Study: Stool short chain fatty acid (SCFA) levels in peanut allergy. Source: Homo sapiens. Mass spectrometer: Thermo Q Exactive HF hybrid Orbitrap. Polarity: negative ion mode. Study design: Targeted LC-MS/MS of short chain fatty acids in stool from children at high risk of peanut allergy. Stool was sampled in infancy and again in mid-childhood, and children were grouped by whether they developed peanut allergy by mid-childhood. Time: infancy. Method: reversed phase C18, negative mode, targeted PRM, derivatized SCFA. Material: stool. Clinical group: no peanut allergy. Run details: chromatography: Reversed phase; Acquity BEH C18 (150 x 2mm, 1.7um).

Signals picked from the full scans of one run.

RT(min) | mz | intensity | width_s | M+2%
4.02 | 163.0393 | 1.5e4 | 2 | -
4.02 | 185.0926 | 6.8e3 | 1 | -
4.02 | 243.1479 | 2.1e4 | 5 | -
4.02 | 177.0398 | 1.4e4 | 3 | -
4.02 | 151.0504 | 1.4e4 | 1 | -
4.02 | 198.0725 | 1.3e4 | 7 | -
4.02 | 248.0776 | 1.1e4 | 2 | -
4.03 | 234.0520 | 2.1e4 | 6 | -
4.03 | 196.0692 | 1.8e4 | 6 | -
4.04 | 349.8673 | 2.2e4 | 3 | -
4.04 | 365.8148 | 1.8e4 | 4 | -
4.04 | 417.8551 | 1.7e4 | 3 | -
4.04 | 408.8418 | 1.6e4 | 2 | -
4.05 | 288.8590 | 2.3e4 | 2 | -
4.05 | 312.8596 | 2.2e4 | 3 | -
4.05 | 214.8591 | 2.2e4 | 2 | -
4.05 | 385.8335 | 2.2e4 | 4 | -
4.05 | 407.7816 | 2.1e4 | 2 | -
4.05 | 474.8343 | 2.0e4 | 4 | -
4.05 | 453.8213 | 2.0e4 | 4 | -
4.05 | 236.8872 | 1.9e4 | 7 | -
4.05 | 208.8245 | 1.9e4 | 4 | -
4.05 | 161.9128 | 1.8e4 | 5 | -
4.05 | 334.8424 | 1.8e4 | 4 | -
4.05 | 335.8621 | 1.8e4 | 3 | -
4.05 | 348.8124 | 1.8e4 | 2 | -
4.05 | 373.8481 | 1.7e4 | 4 | -
4.05 | 430.8629 | 1.7e4 | 9 | -
4.05 | 257.8466 | 1.6e4 | 3 | -
4.05 | 182.9209 | 1.6e4 | 5 | -
4.05 | 375.8624 | 1.6e4 | 5 | -
4.05 | 314.8742 | 1.5e4 | 5 | -
4.05 | 320.8911 | 1.5e4 | 9 | -
4.05 | 279.8613 | 1.4e4 | 3 | -
4.05 | 210.9160 | 1.4e4 | 5 | -
4.05 | 327.8436 | 1.4e4 | 3 | -
4.05 | 354.8289 | 1.1e4 | 3 | -
4.05 | 230.9087 | 1.1e4 | 3 | -
4.06 | 388.8006 | 2.3e4 | 5 | -
4.06 | 381.7869 | 2.2e4 | 4 | -
4.06 | 286.8413 | 2.2e4 | 3 | -
4.06 | 165.8936 | 2.2e4 | 5 | -
4.06 | 498.7843 | 2.0e4 | 3 | -
4.06 | 328.8307 | 2.0e4 | 2 | -
4.06 | 258.8567 | 2.0e4 | 5 | -
4.06 | 319.8097 | 1.9e4 | 5 | -
4.06 | 333.8775 | 1.8e4 | 8 | -
4.06 | 397.8261 | 1.7e4 | 6 | -
4.06 | 219.9498 | 1.6e4 | 3 | -
4.06 | 313.8497 | 1.5e4 | 7 | -
4.06 | 287.7760 | 1.4e4 | 3 | -
4.06 | 174.8633 | 1.3e4 | 5 | -
4.06 | 253.8194 | 1.2e4 | 3 | -
4.06 | 223.8477 | 1.2e4 | 4 | -
4.06 | 303.8963 | 9.3e3 | 4 | -
4.07 | 204.9365 | 2.2e4 | 7 | -
4.07 | 218.9631 | 1.5e4 | 10 | -
4.07 | 337.8626 | 1.3e4 | 7 | -
4.07 | 162.9327 | 1.3e4 | 3 | -
4.07 | 410.8427 | 2.1e4 | 4 | -
4.07 | 211.9141 | 1.8e4 | 8 | -
4.07 | 228.9056 | 1.7e4 | 4 | -
4.07 | 344.8513 | 1.5e4 | 5 | -
4.07 | 389.8297 | 1.5e4 | 8 | -
4.07 | 345.8537 | 1.2e4 | 5 | -
4.07 | 325.8960 | 1.2e4 | 6 | -
4.07 | 349.9017 | 1.1e4 | 6 | -
4.07 | 369.8115 | 1.1e4 | 4 | -
4.08 | 249.9420 | 2.3e4 | 10 | -
4.08 | 446.7663 | 2.2e4 | 5 | -
4.08 | 359.8393 | 1.9e4 | 8 | -
4.08 | 274.8591 | 1.9e4 | 8 | -
4.08 | 200.8803 | 1.8e4 | 9 | -
4.08 | 301.8239 | 1.7e4 | 6 | -
4.08 | 367.8152 | 1.7e4 | 10 | -
4.08 | 186.8921 | 1.6e4 | 9 | -
4.08 | 307.8612 | 1.6e4 | 4 | -
4.08 | 325.8680 | 1.5e4 | 8 | -
4.08 | 195.9066 | 1.5e4 | 15 | -
4.08 | 322.8634 | 1.4e4 | 12 | -
4.08 | 383.8572 | 1.4e4 | 8 | -
4.08 | 276.9864 | 1.3e4 | 11 | -
4.08 | 190.9490 | 1.2e4 | 8 | -
4.08 | 186.8874 | 1.1e4 | 16 | -
4.08 | 437.8303 | 1.0e4 | 4 | -
4.08 | 447.8139 | 1.0e4 | 8 | -
4.09 | 423.8498 | 2.3e4 | 9 | -
4.09 | 455.8217 | 2.0e4 | 5 | -
4.09 | 295.8818 | 1.7e4 | 13 | -
4.09 | 312.8648 | 1.5e4 | 4 | -
4.09 | 465.8242 | 1.3e4 | 6 | -
4.09 | 342.8433 | 1.3e4 | 15 | -
4.09 | 266.8824 | 1.2e4 | 6 | -
4.09 | 321.9117 | 1.2e4 | 12 | -
4.09 | 240.9027 | 1.1e4 | 17 | -
4.09 | 451.8446 | 9.8e3 | 4 | -
4.09 | 153.9323 | 2.1e4 | 24 | -
4.09 | 261.8925 | 2.1e4 | 20 | -
4.09 | 277.9066 | 1.9e4 | 11 | -
4.09 | 266.8729 | 1.8e4 | 14 | -
